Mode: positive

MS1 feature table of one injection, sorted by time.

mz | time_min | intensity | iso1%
658.564 | 17.11 | 6.4e1 | 65
579.515 | 17.11 | 6.2e1 | -
645.559 | 17.11 | 5.5e1 | -
565.497 | 17.11 | 5.2e1 | -
563.492 | 17.11 | 4.8e1 | -
586.490 | 17.11 | 4.0e1 | -
728.657 | 17.11 | 3.9e1 | -
680.425 | 17.11 | 3.7e1 | -
1103.644 | 17.11 | 3.2e1 | -
744.671 | 17.11 | 2.9e1 | -
544.448 | 17.11 | 2.6e1 | -
414.254 | 17.11 | 1.9e1 | -
616.526 | 17.12 | 7.0e1 | -
656.563 | 17.12 | 5.3e1 | -
633.568 | 17.12 | 5.1e1 | -
534.458 | 17.12 | 5.0e1 | -
614.502 | 17.12 | 4.9e1 | -
695.432 | 17.12 | 4.0e1 | -
186.151 | 17.12 | 1.8e1 | -
780.644 | 17.12 | 1.5e1 | -
630.532 | 17.12 | 7.4e1 | -
629.525 | 17.12 | 4.1e1 | -
743.446 | 17.12 | 4.1e1 | -
275.149 | 17.12 | 1.5e1 | -
691.109 | 17.12 | 1.3e1 | -
536.473 | 17.13 | 6.9e1 | -
595.546 | 17.13 | 6.0e1 | -
129.991 | 17.13 | 5.1e1 | -
734.673 | 17.13 | 4.4e1 | -
684.155 | 17.13 | 4.3e1 | -
496.450 | 17.13 | 3.7e1 | -
673.573 | 17.13 | 3.7e1 | -
547.451 | 17.13 | 3.6e1 | -
555.525 | 17.13 | 3.5e1 | -
641.508 | 17.13 | 3.4e1 | -
738.649 | 17.13 | 2.7e1 | -
464.354 | 17.14 | 2.2e1 | -
522.463 | 17.15 | 6.4e1 | -
581.530 | 17.15 | 5.8e1 | -
560.474 | 17.15 | 5.3e1 | -
651.593 | 17.15 | 5.2e1 | -
716.610 | 17.15 | 5.0e1 | -
586.482 | 17.15 | 4.5e1 | -
526.500 | 17.15 | 4.5e1 | -
549.468 | 17.15 | 4.2e1 | -
730.648 | 17.15 | 3.8e1 | -
570.548 | 17.15 | 3.6e1 | -
575.364 | 17.15 | 3.3e1 | -
498.473 | 17.15 | 2.9e1 | -
686.145 | 17.15 | 2.8e1 | -
590.523 | 17.16 | 7.9e1 | -
678.628 | 17.16 | 6.8e1 | -
617.527 | 17.16 | 6.7e1 | -
649.585 | 17.16 | 6.6e1 | -
657.548 | 17.16 | 3.5e1 | -
469.887 | 17.16 | 2.9e1 | -
494.436 | 17.16 | 2.7e1 | -
497.444 | 17.16 | 1.5e1 | -
562.488 | 17.17 | 7.5e1 | -
229.135 | 17.17 | 3.5e1 | -
102.094 | 17.17 | 2.4e1 | -
747.673 | 17.17 | 2.3e1 | -
530.792 | 17.17 | 2.0e1 | -
672.577 | 17.17 | 5.7e1 | -
712.603 | 17.17 | 3.7e1 | -
304.960 | 17.17 | 3.4e1 | -
585.471 | 17.17 | 2.8e1 | -
821.481 | 17.17 | 2.5e1 | -
731.672 | 17.17 | 2.2e1 | -
521.450 | 17.17 | 2.0e1 | -
462.825 | 17.17 | 1.6e1 | -
124.090 | 17.17 | 1.4e1 | -
217.099 | 17.17 | 1.4e1 | -
761.695 | 17.17 | 1.3e1 | -
609.558 | 17.18 | 7.9e1 | -
704.625 | 17.18 | 7.1e1 | -
158.964 | 17.18 | 7.0e1 | -
603.513 | 17.18 | 5.2e1 | -
583.543 | 17.18 | 4.6e1 | -
718.660 | 17.18 | 4.5e1 | -
362.911 | 17.18 | 3.6e1 | -
698.590 | 17.18 | 3.6e1 | -
519.427 | 17.18 | 2.1e1 | -
471.292 | 17.18 | 1.9e1 | -
769.647 | 17.18 | 1.8e1 | -
144.984 | 17.19 | 5.6e1 | -
686.595 | 17.19 | 4.9e1 | -
661.580 | 17.19 | 4.6e1 | -
639.603 | 17.19 | 3.7e1 | -
698.577 | 17.19 | 3.6e1 | -
570.454 | 17.19 | 2.9e1 | -
484.443 | 17.19 | 2.8e1 | -
633.554 | 17.20 | 6.9e1 | -
690.624 | 17.20 | 6.5e1 | -
553.509 | 17.20 | 5.4e1 | -
643.544 | 17.20 | 5.3e1 | -
544.431 | 17.20 | 2.3e1 | -
605.859 | 17.20 | 2.2e1 | -
391.256 | 17.20 | 1.9e1 | -
602.515 | 17.21 | 7.9e1 | -
